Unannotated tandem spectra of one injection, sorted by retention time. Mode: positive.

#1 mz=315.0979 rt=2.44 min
110.0698, 43; 120.0825, 74; 125.0708, 42; 169.9861, 43; 174.8993, 52; 180.9518, 56; 186.9243, 54; 200.8875, 43; 210.8844, 46; 211.9146, 46; 212.9066, 44; 224.9195, 48; 230.9307, 43; 234.0999, 48; 237.8799, 45; 247.8747, 66; 251.9869, 54; 253.9209, 50; 258.8965, 90; 269.9392, 45; 276.9080, 55; 278.9095, 69; 294.9184, 69; 295.9184, 60; 296.2084, 45; 296.9157, 83; 297.9214, 52; 312.9316, 100.

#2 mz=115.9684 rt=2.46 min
97.9899, 100; 110.9778, 90.

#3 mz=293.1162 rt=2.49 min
115.0932, 35; 120.0815, 59; 129.1061, 40; 130.0698, 38; 133.9709, 37; 134.9425, 60; 135.0558, 34; 136.0743, 100; 143.9996, 35; 162.9395, 37; 165.0563, 66; 181.1446, 43; 182.0772, 56; 186.9264, 41; 188.0726, 75; 199.9408, 34; 203.9113, 35; 205.1034, 39; 211.9812, 35; 212.9472, 34; 214.9197, 52; 226.8878, 37; 230.9286, 60; 233.9629, 48; 242.9055, 35; 261.9176, 53; 269.9211, 44; 273.8947, 44.

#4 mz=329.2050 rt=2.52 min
110.0740, 41; 118.0001, 42; 120.0847, 42; 129.1024, 100; 171.1115, 44; 195.0864, 71; 214.9092, 42; 221.0857, 46; 229.1574, 57; 230.9952, 42; 240.7667, 47; 241.1188, 44; 244.1667, 82; 245.1001, 41; 251.9070, 42; 253.8543, 50; 256.9107, 42; 258.1435, 52; 260.9139, 77; 262.1592, 41; 263.8699, 42; 269.9199, 45; 272.8680, 49; 280.9356, 56; 286.0588, 41; 288.8629, 44; 288.9154, 42; 299.8951, 50.

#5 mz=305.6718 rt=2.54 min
110.0735, 83; 124.0407, 42; 135.0442, 33; 141.1031, 35; 142.0741, 31; 159.0020, 33; 160.0120, 31; 188.0613, 28; 195.1158, 31; 198.1270, 38; 209.1022, 29; 212.9269, 30; 216.9417, 32; 219.9390, 35; 224.1096, 30; 224.8927, 37; 225.0329, 34; 227.8880, 47; 231.9308, 59; 235.8969, 29; 237.1206, 30; 253.9368, 35; 261.9111, 31; 262.9296, 32; 263.9081, 100; 269.9271, 33; 277.9112, 29; 286.9214, 53.

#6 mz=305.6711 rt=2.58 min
65.0676, 39; 110.0723, 80; 113.0716, 66; 116.0763, 43; 124.0402, 99; 137.0895, 44; 158.0919, 57; 163.9609, 42; 171.1154, 60; 192.0836, 63; 209.1050, 100; 209.1395, 66; 211.9175, 40; 212.9182, 43; 214.1076, 43; 223.1105, 60; 230.1007, 39; 240.8995, 39; 254.9145, 43; 255.1476, 57; 256.1481, 51; 260.9120, 40; 263.9080, 89; 266.9240, 40; 269.9271, 50; 272.9009, 41; 274.1286, 43; 302.1119, 43.

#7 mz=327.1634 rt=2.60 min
115.0846, 19; 119.0485, 24; 130.0857, 23; 136.0763, 100; 143.0912, 22; 147.1124, 30; 156.0839, 15; 187.1100, 24; 195.1186, 22; 195.1409, 15; 201.1232, 36; 214.1059, 16; 226.1509, 24; 228.0614, 16; 229.1609, 37; 244.8789, 16; 244.9159, 16; 251.1020, 22; 258.1473, 34; 260.9522, 17; 262.0851, 16; 263.9128, 16; 276.1608, 28; 279.0570, 17; 280.9366, 24; 296.1057, 17; 299.8944, 17; 319.0260, 16.

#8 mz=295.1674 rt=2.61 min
91.0602, 31; 101.1103, 30; 119.0502, 38; 120.0798, 100; 125.0730, 32; 129.1018, 67; 130.0862, 42; 136.0755, 71; 141.0700, 30; 147.1138, 48; 152.0868, 30; 184.0923, 31; 186.1421, 30; 195.0880, 29; 196.1904, 32; 199.9942, 29; 203.9199, 30; 206.8891, 33; 211.9030, 33; 221.9269, 51; 240.9365, 30; 254.9145, 29; 258.9083, 33; 260.8886, 50; 260.9148, 35; 270.9020, 30; 271.9221, 33; 278.9099, 68.

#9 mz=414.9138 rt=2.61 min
130.0471, 44; 141.1000, 56; 141.1197, 45; 143.0800, 45; 147.0799, 46; 147.1104, 65; 157.1449, 50; 159.0778, 71; 185.1685, 79; 230.0766, 46; 244.1320, 58; 272.1602, 58; 272.1803, 100; 274.8983, 54; 283.0776, 47; 293.8634, 65; 299.9503, 44; 314.8841, 44; 315.1843, 99; 319.1220, 49; 324.9004, 45; 329.8869, 46; 336.8646, 45; 338.9572, 52; 339.8042, 46; 357.1904, 49; 376.9438, 49; 394.9077, 45.

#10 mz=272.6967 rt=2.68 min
110.0713, 91; 129.1031, 100; 130.0996, 62; 131.0751, 42; 132.1011, 55; 136.0851, 77; 141.0653, 45; 143.1209, 87; 165.1480, 48; 167.1541, 67; 173.9347, 43; 181.1100, 63; 183.1214, 44; 185.1302, 65; 186.9220, 41; 192.9231, 50; 194.9019, 43; 195.1131, 41; 197.1292, 56; 201.1273, 40; 205.0725, 43; 209.1366, 62; 213.0808, 45; 215.9007, 41; 232.1369, 43; 237.1431, 61; 242.2048, 41; 261.9176, 43.

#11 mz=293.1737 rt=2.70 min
100.0803, 37; 102.0551, 38; 110.0720, 53; 120.0781, 51; 129.1027, 85; 145.9550, 36; 146.0632, 35; 147.1138, 34; 155.0819, 100; 157.1125, 58; 166.0880, 37; 181.1375, 42; 200.7746, 39; 205.0925, 62; 208.1047, 36; 209.1001, 41; 216.0494, 38; 217.0883, 41; 221.0857, 36; 223.0746, 34; 225.1165, 36; 228.1838, 69; 228.9188, 39; 236.1109, 35; 250.0918, 35; 260.9233, 35; 262.1302, 50; 269.9238, 45.

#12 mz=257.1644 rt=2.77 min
105.9989, 33; 110.0722, 89; 113.0695, 34; 122.9918, 34; 131.0682, 31; 133.9778, 38; 136.0800, 34; 140.0036, 30; 142.9888, 31; 156.0317, 35; 156.9843, 31; 162.0780, 40; 163.0676, 31; 165.9213, 32; 169.0274, 36; 171.0100, 32; 180.9197, 31; 182.9396, 35; 184.0491, 43; 185.1090, 30; 194.9352, 33; 195.0825, 39; 197.0220, 54; 200.9289, 67; 215.9344, 33; 218.9408, 81; 236.1017, 42; 236.9512, 100.

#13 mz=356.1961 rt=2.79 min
110.0712, 88; 129.1029, 89; 136.0760, 65; 166.0638, 63; 173.1324, 44; 181.1114, 54; 186.1247, 39; 187.1098, 44; 191.0906, 40; 209.1006, 57; 215.1428, 43; 226.7499, 41; 227.1042, 44; 244.1271, 45; 255.1474, 100; 272.1125, 41; 275.1181, 46; 280.1086, 44; 289.1215, 41; 292.1220, 65; 304.1507, 39; 304.2118, 40; 308.1769, 62; 312.7687, 46; 318.3439, 38; 320.1183, 39; 326.1884, 53; 351.1454, 51.

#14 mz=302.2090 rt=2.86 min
96.0423, 32; 103.0560, 37; 108.0620, 33; 110.0728, 78; 114.0923, 32; 120.0806, 100; 130.0630, 39; 142.0195, 45; 144.1016, 41; 146.1162, 33; 152.0819, 45; 156.0789, 35; 157.1350, 45; 166.0649, 34; 167.0975, 33; 168.1024, 31; 196.1188, 32; 197.0518, 34; 198.0686, 31; 210.0010, 32; 213.1215, 33; 217.1021, 35; 226.1599, 31; 237.8827, 36; 242.1273, 33; 245.1156, 35; 258.0732, 34; 263.1397, 34.

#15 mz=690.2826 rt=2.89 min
130.1039, 8; 138.0535, 9; 169.1335, 9; 201.1301, 9; 215.1013, 15; 230.1159, 100; 231.1184, 15; 244.0960, 9; 269.1756, 9; 313.1031, 11; 330.1346, 32; 358.1163, 9; 361.1564, 14; 363.1088, 8; 368.1625, 11; 425.1579, 9; 442.2666, 10; 449.2349, 10; 459.3005, 10; 471.0961, 10; 480.6953, 9; 554.4736, 10; 556.3027, 10; 571.7820, 10; 609.4255, 9; 612.1454, 8; 674.2401, 11; 688.6516, 10.

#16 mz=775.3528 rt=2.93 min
171.0797, 4; 213.0872, 5; 286.1426, 10; 302.1377, 100; 303.1407, 14; 343.1263, 6; 355.1619, 4; 361.1372, 3; 373.1749, 3; 403.1865, 16; 404.1911, 4; 411.1884, 7; 428.2139, 5; 438.2010, 9; 446.2284, 7; 454.1977, 5; 455.1972, 3; 456.2124, 29; 457.2136, 11; 474.2234, 17; 475.2241, 6; 535.2609, 4; 739.3348, 5; 775.3573, 10.

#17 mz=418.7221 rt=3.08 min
110.0714, 47; 120.0832, 59; 129.1037, 66; 130.0857, 66; 143.1196, 46; 187.1426, 100; 201.1249, 47; 216.1430, 42; 228.1396, 49; 229.1170, 58; 229.1545, 47; 230.1611, 48; 235.1089, 47; 240.1416, 47; 242.1503, 48; 243.1318, 56; 245.0938, 55; 268.1314, 50; 300.1562, 51; 305.1622, 41; 328.1352, 43; 333.8142, 46; 337.8625, 43; 339.0818, 44; 340.1638, 42; 367.1703, 46; 393.8593, 42; 408.2197, 50.

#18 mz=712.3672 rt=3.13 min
110.0698, 14; 126.0565, 18; 182.0887, 16; 209.1007, 10; 268.1610, 17; 269.1627, 29; 281.1625, 10; 306.1170, 10; 311.1412, 11; 340.1953, 15; 351.1752, 10; 373.1704, 21; 413.2104, 13; 417.1424, 11; 483.8158, 10; 527.2283, 10; 546.2365, 11; 553.2753, 10; 560.7711, 10; 567.2343, 10; 567.2842, 13; 569.1296, 11; 581.2715, 28; 589.3192, 12; 600.2420, 10; 657.3658, 10; 710.3298, 13; 712.3710, 100.

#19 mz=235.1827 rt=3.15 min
97.9906, 57; 98.0204, 34; 99.0912, 30; 118.9272, 30; 120.0847, 32; 125.0041, 34; 130.0634, 61; 132.0818, 30; 134.0516, 30; 145.0931, 35; 149.0659, 34; 156.9653, 29; 156.9928, 32; 158.9263, 30; 167.0152, 32; 170.0574, 31; 174.9388, 32; 180.9357, 31; 182.9114, 58; 195.9312, 35; 198.9205, 100; 207.1469, 33; 212.0971, 29; 214.9325, 29; 216.9505, 33; 217.1674, 29; 218.9400, 50; 232.9503, 38.

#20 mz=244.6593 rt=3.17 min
107.0506, 14; 110.0224, 21; 113.1099, 25; 120.0810, 31; 121.0834, 14; 129.1020, 100; 141.0999, 16; 144.0331, 27; 147.1152, 16; 149.0683, 15; 150.0565, 15; 151.0675, 14; 153.0431, 14; 157.0801, 15; 162.0476, 17; 169.0274, 20; 173.9321, 14; 185.0765, 18; 190.1165, 15; 193.0724, 16; 194.9046, 14; 195.0853, 16; 197.1780, 27; 201.0285, 15; 204.0961, 15; 224.1114, 25; 225.9935, 15; 226.0492, 14.

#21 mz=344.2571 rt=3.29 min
110.0729, 81; 120.0797, 100; 121.0848, 63; 130.0676, 48; 131.0447, 43; 136.0737, 77; 159.0949, 43; 162.0932, 52; 168.0728, 46; 171.0855, 48; 178.0932, 52; 185.1167, 92; 185.1642, 57; 188.0692, 46; 197.1310, 61; 199.1761, 65; 200.0280, 48; 203.0228, 44; 203.1022, 46; 219.0936, 50; 226.1479, 46; 235.1059, 44; 242.0128, 59; 254.0573, 48; 255.0289, 49; 276.1164, 49; 289.0591, 50; 291.1132, 68.

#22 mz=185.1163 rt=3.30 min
96.9984, 27; 97.9567, 51; 97.9869, 25; 101.9532, 21; 102.9679, 15; 106.9601, 37; 115.9724, 29; 116.9281, 20; 116.9711, 19; 117.9569, 31; 122.9741, 19; 124.9748, 28; 126.9713, 23; 130.0653, 20; 133.9799, 100; 134.9471, 26; 134.9783, 24; 136.9450, 29; 138.9365, 18; 142.9826, 26; 143.0721, 15; 146.0392, 33; 152.9495, 17; 153.9560, 26; 154.9571, 26; 156.9629, 21; 158.9707, 19; 174.9738, 28.

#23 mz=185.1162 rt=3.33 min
88.9519, 31; 106.9631, 32; 107.9627, 38; 109.0781, 33; 115.0569, 32; 115.9691, 35; 118.9272, 31; 119.0097, 38; 119.9626, 29; 120.9630, 38; 122.9489, 37; 122.9874, 30; 124.9756, 36; 126.9945, 37; 128.9442, 32; 130.0676, 30; 133.9789, 100; 134.9425, 30; 134.9818, 39; 136.9474, 32; 142.9852, 67; 154.9844, 32; 156.9613, 27; 157.9568, 37; 159.0141, 28; 174.9783, 28; 176.9821, 50; 182.9168, 30.

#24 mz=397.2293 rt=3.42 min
120.0811, 50; 121.0846, 15; 129.1019, 44; 155.0798, 13; 173.1309, 100; 174.1335, 30; 195.0769, 14; 209.0930, 34; 225.1027, 14; 226.1208, 15; 227.1214, 16; 229.1540, 45; 233.1782, 16; 236.1140, 32; 241.1497, 16; 244.1292, 48; 258.1514, 13; 261.1566, 14; 283.1680, 21; 286.1606, 16; 299.1062, 14; 300.1054, 24; 325.1587, 13; 339.2091, 14; 373.1889, 27; 377.7595, 13; 391.1970, 24; 392.2117, 14.

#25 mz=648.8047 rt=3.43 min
120.0796, 51; 187.0766, 57; 203.0994, 58; 230.1131, 54; 258.1113, 100; 259.1112, 59; 265.1128, 41; 279.1310, 60; 306.1630, 55; 364.2625, 44; 394.1781, 43; 412.2198, 46; 421.1775, 58; 435.1734, 42; 435.2053, 59; 503.2332, 41; 505.4724, 40; 516.7521, 44; 520.2589, 58; 549.2269, 58; 555.5051, 51; 585.2747, 63; 619.3265, 69; 640.2961, 46; 646.3212, 50; 646.3354, 41; 646.8710, 46; 648.8047, 99.

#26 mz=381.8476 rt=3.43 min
110.0757, 53; 120.0824, 100; 130.0671, 56; 136.0770, 30; 165.0508, 27; 186.0932, 26; 207.1255, 26; 221.1222, 23; 223.1551, 23; 225.1002, 25; 244.1445, 54; 252.1291, 24; 254.1009, 22; 294.0647, 23; 296.8253, 27; 311.6820, 30; 321.1517, 22; 326.9376, 24; 331.2230, 24; 332.2211, 31; 334.0578, 23; 338.0774, 31; 339.1551, 37; 344.0768, 23; 354.1465, 22; 367.7044, 25; 368.0884, 26; 377.1486, 22.

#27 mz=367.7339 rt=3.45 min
95.0851, 42; 110.0719, 44; 120.0824, 76; 132.1025, 98; 156.0804, 36; 157.1333, 87; 162.1053, 61; 166.0589, 72; 185.1246, 36; 201.1216, 55; 202.0852, 35; 207.1133, 50; 209.1064, 84; 225.0986, 38; 235.1215, 100; 236.1198, 47; 260.1266, 42; 260.9201, 41; 273.1278, 39; 281.8875, 39; 285.0969, 35; 318.1706, 40; 333.1474, 64; 337.1658, 35; 339.1551, 36; 345.1667, 50; 358.1507, 36; 360.1756, 36.

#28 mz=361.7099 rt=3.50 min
102.0571, 35; 110.0713, 43; 120.0802, 57; 120.1043, 23; 121.0840, 34; 129.1029, 71; 132.1007, 45; 144.0776, 35; 166.0604, 32; 173.1302, 100; 174.1264, 29; 184.1095, 25; 190.0891, 30; 190.1193, 21; 201.1065, 78; 223.1610, 21; 224.1739, 24; 226.1195, 39; 227.1127, 28; 227.1748, 31; 229.0990, 23; 230.9317, 29; 241.1281, 21; 244.1318, 37; 302.8902, 34; 304.1676, 24; 309.1714, 25; 338.8949, 32.

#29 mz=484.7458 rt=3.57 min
110.0707, 60; 118.0847, 39; 120.0822, 100; 129.1026, 66; 136.0782, 20; 157.0626, 36; 161.1065, 19; 173.0879, 25; 183.1161, 34; 212.1399, 35; 219.1369, 20; 225.0986, 32; 229.1217, 59; 235.1181, 37; 237.1244, 27; 243.1313, 30; 265.1272, 20; 312.9161, 21; 326.1823, 21; 330.9116, 22; 380.6662, 20; 382.1985, 26; 394.2357, 32; 397.6803, 20; 428.1936, 20; 439.2266, 22; 441.7029, 27; 455.7162, 21.

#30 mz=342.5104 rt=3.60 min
105.0320, 44; 115.0857, 41; 120.0789, 78; 130.0682, 93; 136.0760, 100; 166.0854, 70; 170.0562, 39; 198.0766, 47; 210.1106, 45; 212.9287, 41; 224.9464, 41; 243.1286, 43; 245.0783, 75; 245.9171, 39; 251.1441, 45; 252.9387, 46; 254.0858, 50; 259.0781, 40; 261.9208, 41; 262.9288, 41; 263.1591, 41; 268.0633, 43; 276.1423, 39; 277.1387, 43; 286.1059, 41; 286.8976, 41; 287.9537, 50; 291.1023, 44.

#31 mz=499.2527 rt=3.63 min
120.0808, 25; 132.1024, 27; 136.0779, 29; 159.0960, 28; 167.0949, 23; 170.0614, 30; 181.1008, 30; 233.1275, 24; 261.1278, 37; 263.1385, 25; 284.1409, 29; 285.1628, 24; 331.1169, 23; 361.1507, 25; 361.1886, 23; 389.3116, 27; 408.8754, 25; 416.6507, 24; 416.7116, 24; 417.7181, 100; 418.2260, 28; 418.7225, 29; 444.2250, 24; 450.2517, 28; 450.6787, 26; 454.2516, 23; 454.8202, 23; 499.2588, 40.

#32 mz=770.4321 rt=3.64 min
129.1002, 24; 158.0469, 34; 169.0999, 28; 177.1119, 22; 212.1580, 22; 227.1043, 39; 228.1054, 22; 243.1411, 23; 326.1725, 56; 388.1007, 65; 425.2429, 40; 445.1567, 22; 455.2171, 21; 473.1981, 48; 501.1907, 37; 503.2644, 23; 539.2736, 21; 540.2677, 22; 542.3289, 52; 554.2952, 33; 555.2886, 37; 572.2236, 100; 597.2338, 23; 614.7875, 23; 643.2507, 27; 649.3486, 22; 730.7922, 21; 747.3589, 22.

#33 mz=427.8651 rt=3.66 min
136.0823, 46; 152.0833, 43; 166.0877, 70; 221.1389, 63; 226.1665, 66; 240.1093, 46; 249.1296, 57; 251.1535, 65; 265.1699, 49; 277.1884, 43; 303.1186, 97; 312.1249, 66; 349.1154, 68; 356.1117, 72; 357.0813, 45; 358.1577, 45; 360.3739, 43; 361.1129, 43; 368.1969, 47; 368.6635, 100; 369.6825, 44; 385.6604, 43; 387.8611, 44; 412.6831, 49; 413.6692, 44; 416.1900, 45; 420.1843, 64; 425.7095, 48.

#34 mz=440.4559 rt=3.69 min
111.0743, 62; 120.0832, 83; 133.0878, 88; 144.0774, 100; 145.0620, 94; 145.1003, 59; 166.0949, 60; 176.1174, 59; 177.1115, 63; 201.1259, 61; 259.1819, 63; 260.0881, 69; 303.3203, 63; 308.8181, 71; 310.0714, 67; 313.1208, 81; 319.1042, 62; 323.6532, 65; 334.8658, 60; 347.1477, 64; 360.8936, 64; 373.6550, 65; 375.1183, 62; 376.0903, 67; 383.7048, 68; 385.7464, 64; 388.8837, 67; 420.8332, 68.

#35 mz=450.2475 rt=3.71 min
86.0977, 14; 120.0834, 28; 129.1024, 11; 133.0855, 18; 159.0944, 14; 182.0860, 12; 191.0837, 14; 232.1278, 13; 240.1340, 12; 243.9393, 12; 255.0798, 12; 290.2242, 11; 290.9197, 12; 299.9606, 12; 307.1067, 13; 336.8865, 25; 351.4251, 14; 362.6690, 13; 365.8596, 16; 382.7425, 12; 388.8877, 20; 392.4555, 13; 434.1859, 12; 441.1557, 14; 444.8670, 14; 445.7364, 14; 447.2304, 22; 450.2463, 100.

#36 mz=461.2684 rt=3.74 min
129.1059, 52; 133.0840, 86; 136.0766, 52; 144.0774, 68; 166.0934, 100; 177.1111, 74; 184.0733, 32; 189.0916, 34; 211.1793, 31; 230.1218, 32; 307.1102, 35; 309.2064, 38; 311.1271, 31; 316.6736, 35; 328.1045, 33; 343.1639, 92; 373.0419, 34; 374.1322, 35; 395.2044, 31; 397.2208, 34; 412.3113, 36; 413.1482, 34; 415.1125, 38; 429.2444, 31; 430.2139, 32; 433.6760, 34; 442.2097, 32; 451.1689, 31.

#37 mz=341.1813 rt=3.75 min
120.0790, 43; 130.0677, 100; 133.0855, 32; 159.0919, 42; 166.0572, 35; 171.0751, 36; 192.0892, 32; 195.7948, 43; 203.1050, 43; 221.8676, 41; 234.8936, 34; 240.1032, 40; 245.0564, 32; 259.7833, 45; 261.9305, 35; 273.1228, 38; 282.1441, 33; 282.9001, 44; 292.8816, 32; 294.9254, 32; 295.1400, 35; 296.1318, 42; 302.8422, 32; 307.0823, 33; 310.1380, 34; 318.1770, 35; 319.1007, 33; 341.1793, 58.

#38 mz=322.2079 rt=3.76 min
102.0555, 55; 118.0874, 49; 123.0823, 33; 152.9544, 30; 157.1348, 100; 171.0786, 29; 185.1304, 87; 185.1636, 75; 186.1382, 47; 199.1115, 32; 204.9215, 31; 212.9298, 34; 215.1329, 29; 229.1221, 54; 241.0941, 37; 242.9053, 29; 243.1419, 44; 261.9221, 35; 267.9199, 40; 269.9161, 37; 270.8794, 28; 274.9200, 35; 284.1958, 34; 284.9021, 30; 290.9006, 43; 291.2321, 34; 299.8948, 34; 300.9058, 29.

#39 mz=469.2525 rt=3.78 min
97.0161, 58; 102.0631, 56; 120.0802, 66; 124.0801, 59; 133.0859, 100; 155.1002, 60; 177.1146, 73; 212.1000, 57; 252.1414, 55; 294.7032, 60; 306.1518, 58; 347.1065, 69; 362.8206, 60; 380.3750, 55; 386.2234, 58; 387.6602, 58; 388.8956, 76; 395.8773, 64; 398.1574, 71; 398.7414, 60; 404.2245, 56; 419.1650, 56; 419.8539, 76; 447.9071, 66; 448.2273, 56; 453.7301, 62; 459.7015, 58; 462.7747, 62.

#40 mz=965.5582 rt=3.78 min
120.0781, 18; 133.0878, 21; 265.1743, 28; 484.2756, 13; 534.2524, 18; 571.2158, 15; 582.8135, 29; 606.7606, 18; 692.3961, 16; 717.3506, 23; 747.8051, 15; 750.3870, 15; 755.2360, 23; 755.2961, 16; 759.7440, 19; 809.2711, 25; 810.3472, 18; 820.9191, 16; 829.4373, 15; 831.2954, 15; 836.1340, 26; 868.2256, 15; 912.2952, 24; 926.5186, 24; 962.6149, 19; 963.5003, 16; 964.0316, 19; 965.5469, 100.

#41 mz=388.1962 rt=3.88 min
120.0454, 38; 120.0829, 100; 121.0790, 40; 146.1234, 47; 147.1138, 78; 156.0789, 44; 166.0848, 39; 185.1740, 44; 197.1343, 39; 200.1378, 39; 233.9651, 61; 235.1208, 90; 255.1815, 45; 260.9136, 44; 280.1219, 40; 285.1264, 44; 289.9008, 43; 290.9061, 44; 291.0685, 43; 301.9009, 39; 312.9158, 71; 315.7110, 38; 316.0895, 44; 316.6665, 45; 337.8802, 39; 375.1414, 40; 382.1826, 73; 382.6724, 40.

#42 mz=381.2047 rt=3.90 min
102.0650, 46; 112.0054, 27; 120.0851, 26; 131.0750, 37; 133.0842, 100; 177.1112, 57; 187.9521, 28; 201.0737, 26; 214.9150, 26; 219.1163, 26; 260.1395, 30; 271.1022, 33; 271.1415, 29; 273.1245, 27; 283.0508, 37; 296.8886, 36; 299.7056, 34; 301.8871, 26; 303.1115, 26; 312.8778, 47; 327.0455, 29; 331.2154, 41; 337.6577, 28; 339.9179, 26; 341.8764, 37; 344.1544, 32; 372.1293, 26; 379.1985, 44.

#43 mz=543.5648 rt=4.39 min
102.0653, 20; 124.0835, 62; 133.0872, 100; 144.0792, 31; 146.0945, 29; 147.0414, 19; 155.0986, 30; 166.0897, 65; 168.1093, 35; 177.1125, 48; 188.1016, 55; 219.1192, 19; 221.1363, 23; 223.1263, 20; 232.1314, 71; 254.1408, 29; 374.1938, 21; 393.2089, 23; 403.3767, 22; 417.8377, 22; 424.4873, 20; 442.4945, 29; 458.8485, 25; 489.4902, 20; 498.4937, 66; 498.9897, 23; 507.5072, 78; 508.0215, 38.

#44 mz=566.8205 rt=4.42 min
89.0627, 41; 124.0845, 47; 131.0773, 53; 133.0868, 82; 144.0767, 100; 146.1012, 47; 155.1006, 45; 158.9639, 43; 166.0894, 48; 177.1127, 43; 188.0995, 69; 195.1075, 43; 197.1198, 51; 204.1046, 43; 210.1192, 82; 221.1463, 54; 254.1461, 45; 260.1780, 42; 276.1490, 66; 309.1714, 48; 393.2144, 46; 403.2048, 43; 456.2984, 41; 475.4995, 42; 493.8039, 46; 517.0869, 48; 564.2404, 48; 565.2809, 47.

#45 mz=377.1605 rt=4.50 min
97.0670, 37; 120.0825, 88; 196.9075, 37; 216.9153, 37; 219.1222, 39; 256.8884, 40; 270.8827, 39; 272.8908, 36; 273.8618, 43; 276.8913, 98; 277.9012, 37; 281.8834, 41; 285.0633, 37; 293.9111, 43; 294.9028, 100; 295.9037, 40; 296.9453, 44; 299.9020, 37; 312.9169, 77; 320.8824, 51; 330.9306, 68; 336.8676, 41; 341.0306, 46; 344.2060, 37; 347.8786, 39; 358.8864, 36; 358.9102, 44; 374.9035, 39.

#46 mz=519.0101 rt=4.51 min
124.0845, 68; 151.0650, 67; 178.1134, 76; 204.1473, 62; 207.1411, 54; 236.1262, 81; 242.0809, 61; 332.1327, 82; 387.8561, 68; 389.8144, 62; 406.0753, 100; 410.8295, 56; 415.2544, 65; 415.3680, 76; 424.8109, 64; 424.8889, 55; 428.2101, 69; 442.4892, 78; 451.4828, 79; 451.5156, 62; 456.8130, 68; 457.3534, 63; 460.1710, 57; 474.8097, 99; 498.4968, 83; 498.5296, 75; 506.2243, 66; 507.4977, 65.

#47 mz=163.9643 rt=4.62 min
88.9482, 29; 97.9928, 31; 100.9343, 23; 103.0608, 22; 104.9565, 26; 106.9621, 25; 109.0740, 27; 115.9696, 60; 116.9281, 29; 116.9539, 22; 120.0214, 23; 121.9698, 26; 122.0208, 49; 124.9734, 59; 127.9360, 22; 133.9801, 100; 134.9452, 22; 134.9791, 35; 135.1085, 33; 136.9443, 27; 138.0301, 22; 139.0585, 34; 142.9854, 91; 145.9502, 28; 149.1169, 25; 154.9571, 24; 161.9614, 24; 163.9634, 29.

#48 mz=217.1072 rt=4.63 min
97.9928, 43; 116.9324, 30; 119.9582, 38; 120.9542, 37; 122.9454, 62; 134.9458, 57; 144.9805, 40; 146.9135, 45; 147.9260, 17; 152.9544, 46; 155.9190, 100; 156.9429, 50; 157.9918, 35; 158.9213, 27; 161.9842, 39; 163.9201, 27; 168.9317, 26; 174.9204, 45; 176.9715, 38; 194.9435, 40; 199.9914, 54; 209.9519, 46.

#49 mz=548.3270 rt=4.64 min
115.9596, 41; 116.0698, 100; 181.1098, 47; 190.1165, 44; 243.1472, 43; 245.0845, 51; 254.1556, 44; 257.1404, 40; 298.1675, 45; 329.1544, 45; 357.1791, 43; 361.2075, 51; 398.2607, 38; 398.3044, 43; 402.4938, 44; 420.8414, 45; 428.9929, 46; 470.2718, 62; 475.6557, 41; 489.4838, 40; 498.4795, 43; 505.2442, 41; 507.9722, 40; 508.8293, 48; 511.4814, 43; 516.5712, 40; 519.0085, 39; 542.7686, 40.

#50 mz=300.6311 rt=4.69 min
130.0698, 46; 159.1220, 37; 161.1469, 48; 179.0853, 37; 181.9464, 41; 182.9383, 38; 188.0940, 41; 188.9037, 48; 204.9414, 47; 212.9174, 45; 213.1260, 40; 213.1651, 37; 216.9534, 36; 221.9209, 37; 222.9331, 42; 226.1270, 44; 231.1473, 52; 243.9113, 50; 244.1348, 44; 248.9483, 41; 253.1404, 100; 253.9304, 48; 256.9298, 42; 258.1147, 44; 258.9147, 43; 262.1399, 52; 262.9235, 53; 269.8976, 42.

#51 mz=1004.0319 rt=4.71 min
185.1658, 26; 287.1437, 17; 467.5305, 16; 486.3889, 20; 510.2669, 21; 530.2211, 35; 639.3107, 27; 701.2271, 40; 737.1977, 29; 799.6581, 29; 848.9120, 22; 852.7957, 21; 856.7174, 18; 856.7932, 23; 867.1763, 21; 868.6537, 27; 872.9821, 20; 885.6230, 20; 897.4186, 27; 903.5998, 26; 943.9971, 100; 944.9946, 55; 945.9684, 22; 947.5974, 22; 949.0744, 33; 956.1383, 15; 976.4235, 14; 1001.5267, 27.

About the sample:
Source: Homo sapiens
MS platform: maXis
Preparation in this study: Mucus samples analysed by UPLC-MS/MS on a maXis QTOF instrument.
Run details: material: sinus mucus
Project: CF sinusitis samples
Keywords: cystic fibrosis, sinusitis, sputum
MassIVE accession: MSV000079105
